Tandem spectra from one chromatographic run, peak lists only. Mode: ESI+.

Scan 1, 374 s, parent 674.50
112.8960 208
190.0277 126
221.0821 256
222.0881 171
299.1768 119
318.7195 123
320.7143 123
341.0200 959
342.0180 446
355.0692 999
356.0688 302
357.0690 435
369.1160 132
401.9874 184
429.0790 861
430.0961 646
431.0785 310
555.9436 216
614.5087 227
649.2088 233
653.3967 591
655.3521 441
656.3673 235
659.4551 709
660.3725 267
660.4442 178
661.2172 235
667.4279 296

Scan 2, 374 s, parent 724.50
112.8946 670
114.8907 525
211.0846 304
307.9364 408
318.7119 331
321.9674 332
337.9477 426
434.6869 290
472.1965 302
568.5307 331
584.3372 336
612.1584 459
662.8232 477
702.8698 369
703.4240 369
708.3224 493
708.4218 370
709.0394 683
710.3174 370
713.3555 561
714.8638 371
715.5701 496
716.2994 744
717.3657 372
717.4602 496
720.3493 621
720.6926 373
722.3650 999

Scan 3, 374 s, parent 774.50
112.8972 284
114.8905 64
147.0686 62
274.0965 114
281.0530 289
307.9453 120
494.5782 76
503.1152 58
504.0926 115
614.5577 170
616.5198 170
628.4960 43
756.4982 237
758.2272 999
759.2142 687
760.2101 474
760.2746 214
761.2476 166
765.4623 189
766.4307 452
768.4011 190
768.4598 285
770.5048 143

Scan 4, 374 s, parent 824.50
112.8965 544
267.9988 267
282.0639 274
304.7582 284
355.0677 384
430.7065 338
505.1140 275
536.6121 283
556.5528 965
632.4766 307
656.4904 417
684.4295 320
743.0818 999
752.5898 223
797.7463 230
804.3049 349
804.3653 231
804.4414 347
806.5095 347
809.3635 232
812.4117 232
815.5464 233
816.8582 704
817.3784 878
817.8630 582
818.3901 699
820.3729 350
822.6680 467

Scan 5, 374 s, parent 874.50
112.8952 842
114.8947 163
204.0829 262
274.0942 707
292.1078 235
422.2171 436
568.5206 289
614.4948 150
636.5263 306
644.4678 615
657.2034 233
718.3721 244
746.3989 999
762.3699 502
764.4095 251
792.3627 170
804.4534 172
844.4072 352
852.3353 354
852.6633 265
854.1609 443
855.6887 354
857.3254 177
860.4045 178
860.5786 178
864.3444 178
866.0225 357
868.6510 179

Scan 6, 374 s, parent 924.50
112.8950 429
114.8912 256
204.0928 261
512.5747 83
614.5297 362
642.4653 278
667.7188 378
740.3019 398
742.2813 398
750.3599 200
794.3476 103
825.7127 315
852.2922 320
866.5587 108
884.8754 435
888.6686 436
896.2499 328
902.3062 332
904.3262 110
906.2359 880
906.3937 221
906.5614 330
907.2844 330
908.2502 999
909.2531 330
913.9750 110
918.1981 111
922.5767 333

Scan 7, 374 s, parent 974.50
112.8945 220
552.5425 161
578.5720 220
600.5508 224
879.4143 271
896.2753 205
912.2790 207
938.2261 280
944.3636 281
945.3336 632
953.5767 427
957.2681 141
958.1909 428
958.7455 637
959.7253 141
960.2897 212
964.2894 284
966.3157 999
966.3955 355
967.2974 426
967.3572 213
967.4231 284
967.5968 213
968.3237 213
968.4248 142
969.9108 142
970.4122 356
971.9306 214

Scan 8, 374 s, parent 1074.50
112.8968 189
337.9451 43
339.9627 43
366.1457 90
930.2191 72
991.8194 222
1015.0023 150
1032.1757 604
1032.5477 75
1040.4406 76
1052.1483 305
1053.4725 229
1054.1418 229
1054.4340 999
1055.8345 153
1057.1472 153
1057.3630 611
1060.2811 382
1060.4282 306
1064.2209 307
1067.4437 77
1068.4406 77
1069.8258 230
1072.3864 231

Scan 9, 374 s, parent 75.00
53.0016 167
53.0352 65
59.0482 999
60.0442 99
61.0343 133
65.0367 48
69.0421 78
70.0661 78

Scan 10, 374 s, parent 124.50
55.0537 160
58.0653 710
59.0484 477
59.0718 220
64.0152 121
65.0391 647
67.0536 118
70.0658 168
72.0790 166
73.0637 114
77.0381 200
78.0351 114
79.0526 132
80.0493 110
86.0952 105
91.0534 237
92.0489 197
93.0328 134
103.0535 172
105.0704 136
109.0574 190
110.0601 619
114.0671 170
114.0889 104
118.0845 999
120.0810 101
121.0315 198
122.1001 181

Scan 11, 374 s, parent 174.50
65.0378 319
66.0415 49
82.0649 77
86.0959 43
92.0489 209
93.0337 342
109.0514 88
110.0593 999
111.0631 174
120.0805 50
126.0914 122
134.0594 97
152.0695 623
153.0731 246

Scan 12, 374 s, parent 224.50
59.0588 178
60.0794 99
69.0691 91
77.0369 103
85.0273 999
89.0588 490
110.0587 134
133.0869 425
138.0917 130
149.0245 324
151.1000 85
152.0701 475
159.0634 88
160.0778 243
165.0555 140
173.0816 257
174.0510 139
175.0729 85
177.0579 114
177.1168 160
201.1149 79
205.1603 432
206.1612 83
217.1069 98
218.1337 83
219.1748 122
220.1864 153
221.1308 117

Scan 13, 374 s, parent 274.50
89.0595 123
121.0307 48
133.0865 151
149.0239 999
150.0276 152
177.1135 43
182.0823 45
205.0867 61
239.1497 515
240.1529 84
253.1267 77
261.1320 829
262.0405 57
262.1378 93
263.1353 60

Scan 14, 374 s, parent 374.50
73.0471 128
149.0215 428
162.0911 115
198.0569 220
199.9227 151
229.0961 198
266.9988 372
267.9998 206
281.0490 159
309.1801 116
319.1284 186
323.8958 141
332.1172 211
349.1365 447
351.1403 120
351.9287 156
353.2245 116
355.0664 999
356.0685 349
357.0689 229
358.0658 175
361.1895 234
362.1591 257
367.1420 266
371.1017 445
371.3148 129
372.1002 169
372.1885 192

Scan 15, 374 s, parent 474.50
147.0664 308
149.0475 111
207.0356 267
221.0847 352
223.0706 157
281.0537 241
295.1054 268
296.0998 112
301.1427 133
324.9918 118
341.0204 700
342.0209 171
343.0236 142
369.1220 381
370.1258 197
371.1208 194
429.0908 615
430.0931 258
431.0853 190
445.1160 999
446.1198 538
447.1264 207
448.1094 156
459.1767 234
460.1751 144
461.2113 211
462.1501 187
463.1625 145

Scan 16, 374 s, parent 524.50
112.8960 100
114.8891 82
147.0656 209
221.0837 284
281.0509 999
282.0522 447
283.0501 277
299.0639 154
326.9720 161
341.0237 105
369.1294 119
415.0403 248
416.0293 213
503.1102 545
503.2964 134
504.1127 390
505.0987 234
505.3212 117
506.2616 83
506.3223 162
515.3114 101
518.2885 134
519.1418 373
519.2612 101
520.1418 261
520.3246 266
521.1406 295
521.2172 136

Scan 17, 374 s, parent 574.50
207.0260 228
221.0891 521
277.1026 351
295.0994 240
356.0692 395
424.6642 215
434.2074 290
448.6836 222
534.1684 242
535.2558 806
536.2168 404
551.2397 371
551.3452 573
552.2143 819
556.1849 495
557.2201 411
557.3001 247
558.2339 412
560.3715 908
561.3012 496
563.1228 496
563.2535 331
564.2393 579
565.2058 331
569.2998 333
570.1992 333
570.3336 999
572.3054 584

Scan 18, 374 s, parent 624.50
112.8918 78
147.0645 84
149.0460 62
207.0344 86
221.0834 326
266.9961 215
267.9804 75
281.0489 236
282.0478 62
353.1497 82
355.0704 816
356.0693 259
357.0730 261
371.1035 62
400.9836 194
402.9849 83
416.0389 66
600.3705 57
605.1943 68
608.2867 86
610.1868 999
611.1931 660
612.1859 410
613.1777 149
614.1848 109
614.3412 80
615.1830 74
617.4224 154

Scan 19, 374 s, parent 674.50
112.8926 242
114.8934 133
207.0363 248
248.7794 86
266.9935 146
328.9840 99
341.0195 509
342.0204 204
343.0137 140
355.0659 363
356.0655 130
358.0652 129
389.1521 108
429.0870 999
430.0970 385
431.0856 243
566.7009 98
607.4058 101
641.3423 104
654.4193 212
655.3444 315
658.3956 175
659.4541 316
665.3698 106
667.4276 443
668.4077 141
670.3290 106
670.4152 142

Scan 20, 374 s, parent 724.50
86.0952 104
112.8924 339
114.8930 101
126.0559 126
199.0742 158
256.8243 180
274.0960 185
318.7246 67
337.9491 551
582.5264 180
614.5184 140
621.9357 280
668.4729 290
705.3549 198
705.7150 198
706.4317 99
708.6292 398
710.4122 398
711.2368 299
712.3106 199
712.4727 299
713.3982 699
714.4568 100
715.3517 999
716.2774 100
718.4144 200
720.3575 301
720.9907 201

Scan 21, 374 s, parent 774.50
112.8940 201
114.8929 97
221.0793 83
281.0567 247
337.9608 76
380.6795 108
429.0990 87
430.1003 144
503.1073 155
504.1405 187
612.5399 103
664.9998 143
750.4626 402
757.4877 153
758.2375 789
759.2311 999
760.2194 501
761.2018 115
761.2360 250
762.2274 77
762.2720 115
763.3915 153
763.8246 115
764.3829 153
766.3911 77
767.4470 77
767.4822 115
772.4864 77

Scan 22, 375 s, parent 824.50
112.8953 447
114.8927 351
274.0883 306
281.0466 235
355.0812 291
418.2137 252
500.5954 276
628.4881 696
630.4772 310
654.4879 316
674.4544 240
684.4153 403
686.4304 323
718.5923 248
728.4802 999
786.3604 260
800.3858 262
802.4075 396
806.3539 350
813.4272 440
814.7489 352
815.3416 264
817.4034 714
817.8759 265
818.4679 265
819.8399 265
821.5391 265
821.6356 531

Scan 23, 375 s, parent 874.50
112.8965 145
204.0899 194
302.7440 177
404.6905 204
422.2357 630
424.6700 209
554.5364 239
604.5204 666
626.4837 339
642.4694 172
644.4683 172
646.4385 521
666.3953 262
690.4247 673
706.4317 270
718.3879 272
744.6848 370
762.3656 280
804.3501 192
819.8359 388
838.5458 294
844.3834 394
854.3599 198
860.3156 894
864.2705 199
866.3125 299
870.4509 999
872.5729 300

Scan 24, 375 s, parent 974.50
112.8955 519
880.2991 319
892.2755 642
906.2902 324
951.3970 553
952.5256 885
953.4589 335
953.5923 669
954.3054 664
955.3651 997
956.0811 554
956.4607 335
956.7498 670
956.8585 443
957.4527 443
957.9990 333
959.0202 444
959.3501 444
959.6126 999
960.4308 333
961.4636 892
964.4615 334
964.5743 616
964.8519 445
966.3976 897
967.3495 334
968.3324 618
971.3865 674

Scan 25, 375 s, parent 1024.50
112.8987 334
114.8878 149
337.9479 517
746.4200 190
835.6204 100
864.2996 102
898.2432 208
904.5480 104
1001.4214 332
1001.9708 439
1002.5744 110
1003.7821 330
1004.1132 110
1004.2877 220
1004.8696 440
1006.4460 441
1006.9344 110
1008.2209 220
1008.4945 331
1009.9974 441
1010.3655 221
1010.7875 221
1012.1304 110
1012.6092 331
1014.8729 332
1016.4665 335
1020.2562 444
1022.3774 999

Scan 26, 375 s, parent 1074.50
307.9509 537
899.9794 459
950.1604 472
970.0174 477
1020.3193 489
1024.4646 490
1036.3142 616
1052.9009 496
1054.1569 497
1054.7346 497
1056.0651 497
1056.3864 497
1057.3063 500
1059.4745 999
1060.2291 997
1064.2452 998
1065.2406 999
1065.7615 500
1068.4078 439
1070.0857 751
1071.4860 626
1071.6843 379
1071.8928 751

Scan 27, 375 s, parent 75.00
53.0017 185
53.0383 58
55.0544 54
58.8705 52
59.0491 999
60.0468 160
61.0387 129
65.0367 49
69.0437 87
70.0640 77

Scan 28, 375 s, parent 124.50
51.0221 86
55.0537 146
58.0649 385
59.0480 556
59.0724 234
65.0380 661
66.0418 88
67.0525 119
69.0689 117
70.0635 199
72.0810 106
73.0632 169
77.0378 216
79.0540 104
81.0626 166
86.0972 153
91.0530 189
92.0479 135
93.0329 256
93.0577 152
100.0757 85
109.0495 183
110.0594 698
111.0658 107
117.0561 101
118.0868 999
120.0783 168
121.0299 235

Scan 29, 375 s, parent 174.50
65.0389 364
66.0433 48
67.0438 46
82.0662 77
86.0970 53
92.0506 260
93.0347 444
94.0377 51
109.0533 90
110.0604 999
111.0643 198
120.0817 46
126.0921 90
134.0618 101
152.0714 711
153.0747 269

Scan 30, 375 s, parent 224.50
59.0602 224
77.0381 135
85.0281 999
89.0597 386
93.0698 119
110.0593 124
111.1151 124
117.0632 106
121.0650 122
133.0851 421
138.0908 500
149.0235 663
152.0699 569
159.0657 253
160.0734 239
173.0804 385
174.0515 216
177.0538 123
177.1233 125
195.1182 167
199.0890 106
205.1596 437
209.1548 112
214.0924 111
217.1082 117
219.1734 161
220.1839 143
221.1310 124

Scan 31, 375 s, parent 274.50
89.0603 110
103.0400 40
121.0294 48
133.0861 134
149.0232 999
150.0274 138
177.1116 41
205.0897 51
239.1506 435
240.1545 75
253.1311 154
261.1329 656
262.1361 79
263.1398 50

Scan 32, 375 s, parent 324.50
110.0599 67
152.0700 999
153.0740 107
174.0519 264
190.0272 40
321.1432 54

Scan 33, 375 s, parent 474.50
73.0458 127
147.0670 551
207.0365 336
208.0288 130
221.0870 604
223.0755 150
281.0541 342
283.0550 163
295.1091 351
297.0974 149
301.1436 174
324.9825 131
341.0195 784
342.0212 392
343.0166 218
369.1216 259
370.1310 253
429.0989 531
430.0912 230
431.0976 237
445.1240 999
446.1251 582
447.1178 374
448.1200 234
451.2046 131
459.1848 409
462.1567 439
463.1546 156

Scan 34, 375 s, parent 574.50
112.8927 516
221.0831 765
223.0812 360
246.7860 357
281.0474 278
296.1216 414
322.7180 325
355.0706 397
371.1213 405
429.0904 436
543.2773 280
551.2344 282
552.2319 320
553.2103 637
556.3370 355
557.0882 284
557.1938 429
558.2892 284
559.2493 463
560.2614 824
560.3855 285
560.9567 285
561.2938 427
562.2800 285
563.3004 999
568.2854 542
569.3087 724
570.3475 646

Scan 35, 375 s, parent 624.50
147.0653 67
221.0816 254
266.9963 82
268.0086 50
268.9770 60
281.0511 156
282.0512 51
295.1060 63
353.1890 43
355.0707 694
356.0714 206
357.0659 165
544.2949 42
577.1357 58
608.3166 71
610.1771 999
611.1861 497
612.1734 377
612.2189 49
613.1797 144
614.1807 90
615.1781 46
618.3872 46

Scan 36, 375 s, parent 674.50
112.8943 316
207.0315 227
221.0861 338
281.0540 191
341.0249 614
342.0245 242
355.0761 563
357.0879 197
429.0959 999
430.1012 563
431.0976 401
432.0964 273
600.3852 322
649.3137 355
654.4241 696
655.3553 538
656.3738 401
657.3379 223
658.4348 179
659.2293 179
660.3354 292
662.4167 224
663.3928 314
664.3372 271
667.4078 204
667.4584 226
668.4275 180
670.3530 225

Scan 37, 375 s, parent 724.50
112.8959 742
114.8933 134
186.0790 48
190.0287 271
192.0342 98
204.0767 203
211.0838 206
219.0287 157
304.7376 186
337.9660 65
473.8401 154
610.7517 263
640.5415 90
696.4268 187
703.8554 188
706.1450 142
708.3019 999
708.4187 378
710.3106 95
713.3890 189
720.3234 719

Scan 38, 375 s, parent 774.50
112.8949 288
114.8928 80
222.0982 193
281.0237 93
281.0548 171
387.0071 109
415.0343 113
430.0974 153
503.1060 271
750.4690 202
751.5217 383
755.4968 203
755.5999 102
756.4930 203
757.4122 458
758.2208 999
759.2238 925
760.2159 971
761.2247 461
762.2214 102
763.5242 102
763.8207 102
764.5000 255
764.6210 153
765.2538 153
767.4979 154
768.4254 102
768.5115 205

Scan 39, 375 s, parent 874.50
112.8948 965
114.8887 268
186.0674 184
274.0928 789
277.9168 225
337.9583 165
372.7363 174
418.6585 184
422.2144 833
474.6551 294
522.6249 309
552.5662 212
555.7510 212
572.5351 215
626.5226 338
746.4355 492
780.3130 377
787.3309 253
860.4261 396
860.5007 396
861.4165 999
862.3618 925
862.6715 600
865.3835 530
868.5104 531
870.4759 664
870.6259 531
871.5262 266

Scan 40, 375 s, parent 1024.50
112.8982 710
114.8903 202
116.8924 68
186.0848 226
314.0925 367
652.7477 423
686.4562 109
728.5945 447
868.3897 366
882.2947 123
900.2845 497
933.4058 253
942.6054 382
944.3492 127
955.0159 256
1001.0815 131
1004.0237 394
1005.7741 263
1006.1952 263
1009.5397 263
1010.2578 527
1011.5369 797
1015.2958 132
1017.2092 999
1017.4434 264
1019.4805 264

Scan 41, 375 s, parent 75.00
53.0015 112
53.0372 46
59.0493 999
60.0484 139
61.0378 115
69.0437 119

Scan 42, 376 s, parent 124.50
51.0238 116
55.0558 249
58.0654 865
59.0502 773
59.0734 302
61.0318 159
65.0395 999
67.0529 147
69.0713 192
70.0655 267
72.0824 207
73.0653 420
77.0382 262
79.0552 180
80.0492 171
91.0552 322
92.0511 140
93.0366 173
93.0585 190
103.0552 159
106.0700 130
108.0834 241
109.0122 261
109.0548 132
110.0607 930
111.0651 159
118.0878 805
121.0298 236

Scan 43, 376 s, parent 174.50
65.0379 329
66.0425 44
67.0430 71
80.0498 42
82.0645 101
92.0489 235
93.0332 389
94.0381 46
98.0606 44
109.0521 107
110.0587 999
111.0616 174
126.0909 72
134.0602 66
152.0694 609
153.0727 221

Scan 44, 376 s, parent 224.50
59.0613 279
85.0293 882
89.0605 525
91.0558 200
115.0546 176
117.0606 201
118.0654 603
119.0774 210
132.0824 249
133.0878 453
138.0916 806
141.0024 167
143.0724 247
144.0823 294
146.0612 738
149.0250 657
152.0715 703
159.0728 293
160.0786 198
165.0545 174
173.0818 503
188.0714 999
189.0762 206
195.1212 207
205.1601 496
217.1080 188
219.1762 224
220.1831 213

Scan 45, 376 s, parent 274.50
89.0588 111
121.0265 46
133.0845 145
149.0217 999
150.0268 102
177.1113 49
205.0852 75
239.1485 355
240.1507 41
253.1278 134
261.1305 562
262.1323 68
263.1384 50

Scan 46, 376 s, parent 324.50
110.0593 104
152.0698 999
153.0727 115
174.0526 333
190.0257 51
303.1456 42
321.1530 69

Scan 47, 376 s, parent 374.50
73.0468 158
146.0616 161
147.0638 186
149.0247 695
162.0919 328
188.0707 436
198.0605 226
199.9296 219
205.0966 235
206.1129 236
229.0984 309
250.9705 236
267.0006 713
267.9980 244
268.9979 193
276.1234 164
282.0613 192
332.1208 158
349.1439 376
351.1429 203
355.0723 999
356.0728 298
357.0684 257
361.1894 365
362.1673 164
367.1531 243
371.1032 630
372.0997 185

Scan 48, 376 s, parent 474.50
73.0468 341
112.8972 136
147.0670 522
148.0651 146
207.0342 643
208.0333 158
221.0868 536
222.0871 216
266.9990 137
281.0509 520
282.0579 164
283.0484 136
295.1043 153
296.1040 129
324.9921 160
341.0220 999
342.0190 382
343.0117 155
369.1258 305
429.0927 713
430.0934 277
431.0953 133
445.1187 575
446.1212 341
447.1174 242
451.2076 159
460.1770 191
461.2242 239

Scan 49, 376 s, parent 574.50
112.8942 256
114.8908 243
221.0802 562
222.0857 225
223.0844 450
224.0869 269
265.0415 466
266.0415 244
281.0128 456
281.0550 354
288.7818 255
313.0515 424
324.7195 216
371.0961 407
372.0953 350
376.1485 349
424.2295 247
543.2559 279
546.3566 318
553.2319 211
556.1655 565
556.3353 495
558.2798 711
559.2487 463
561.2618 999
565.3082 214
569.2944 971
570.3010 431

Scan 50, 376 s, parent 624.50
149.0458 58
221.0848 202
267.0002 80
281.0551 137
282.0535 74
295.1134 47
355.0698 577
356.0721 193
357.0678 138
369.1263 49
401.0012 82
456.2047 101
523.2983 58
606.3706 41
608.2604 41
608.3265 41
609.3336 50
610.1843 999
611.1904 386
612.1830 464
613.1739 197
614.1730 50
617.4058 92

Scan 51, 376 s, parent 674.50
221.0806 372
223.0720 185
274.0961 192
281.0055 209
295.0984 398
341.0125 643
355.0705 590
356.0770 219
357.0773 218
429.0884 999
431.0872 445
653.3085 272
653.3918 593
654.3287 227
655.3753 636
656.3759 363
657.3575 454
658.4297 912
659.4367 457
660.4584 182
661.2955 182
661.4335 345
662.4618 365
667.4317 622
668.4171 369
669.2778 183
670.3214 321
672.3533 253

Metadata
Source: Homo sapiens
Acquired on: TripleTOF 5600+
Study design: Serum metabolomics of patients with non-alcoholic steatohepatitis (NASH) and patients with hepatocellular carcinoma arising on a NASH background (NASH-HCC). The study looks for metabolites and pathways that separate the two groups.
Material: serum
Clinical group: NASH without carcinoma
Method: SWATH positive mode
Study: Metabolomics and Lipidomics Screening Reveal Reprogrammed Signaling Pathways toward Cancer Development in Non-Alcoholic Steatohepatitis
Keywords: NASH, HCC, Cancer, Metabolomics
